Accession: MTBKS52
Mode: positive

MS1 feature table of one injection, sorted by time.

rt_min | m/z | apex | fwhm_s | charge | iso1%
0.47 | 139.964 | 1.1e1 | 4 | - | -
0.49 | 101.057 | 2.0e0 | 6 | - | -
0.50 | 145.933 | 1.7e1 | 3 | - | -
0.52 | 182.988 | 1.0e1 | 4 | - | -
0.52 | 112.962 | 8.1e0 | 5 | - | -
0.54 | 139.966 | 1.1e1 | 8 | - | -
0.55 | 131.977 | 5.1e0 | 6 | - | -
0.56 | 128.955 | 3.8e1 | 25 | - | -
0.56 | 146.931 | 2.0e0 | 4 | - | -
0.58 | 117.938 | 1.7e1 | 6 | - | -
0.59 | 112.957 | 8.1e0 | 4 | - | -
0.60 | 142.965 | 1.3e1 | 7 | - | -
0.60 | 291.862 | 2.0e0 | 4 | - | -
0.61 | 145.939 | 2.3e1 | 6 | - | -
0.62 | 260.872 | 4.1e0 | 5 | - | -
0.62 | 146.948 | 4.1e0 | 5 | - | -
0.63 | 142.973 | 8.1e0 | 5 | - | -
0.63 | 130.971 | 3.4e1 | 15 | - | -
0.63 | 117.941 | 1.5e1 | 5 | - | -
0.64 | 128.952 | 3.2e1 | 5 | - | -
0.64 | 102.015 | 5.5e0 | 3 | - | -
0.66 | 146.169 | 2.9e1 | 5 | - | -
0.66 | 186.962 | 2.0e1 | 6 | - | -
0.67 | 129.144 | 7.1e0 | 3 | - | -
0.70 | 152.044 | 2.5e1 | 4 | - | -
0.70 | 529.871 | 2.1e1 | 4 | - | -
0.71 | 612.906 | 3.7e1 | 3 | - | -
0.71 | 301.908 | 3.4e1 | 4 | - | -
0.71 | 481.862 | 3.2e1 | 3 | - | -
0.71 | 110.269 | 3.1e1 | 3 | - | -
0.71 | 367.879 | 2.1e1 | 3 | - | -
0.71 | 615.871 | 1.9e1 | 3 | - | -
0.72 | 244.876 | 3.6e1 | 4 | - | -
0.72 | 702.797 | 3.5e1 | 3 | - | -
0.72 | 105.007 | 1.9e1 | 5 | - | -
0.73 | 123.044 | 3.1e1 | 4 | - | -
0.78 | 1039.509 | 4.0e1 | 4 | - | -
0.79 | 1454.360 | 4.0e1 | 2 | - | -
0.79 | 1104.497 | 4.0e1 | 2 | - | -
0.79 | 1081.501 | 3.6e1 | 3 | - | -
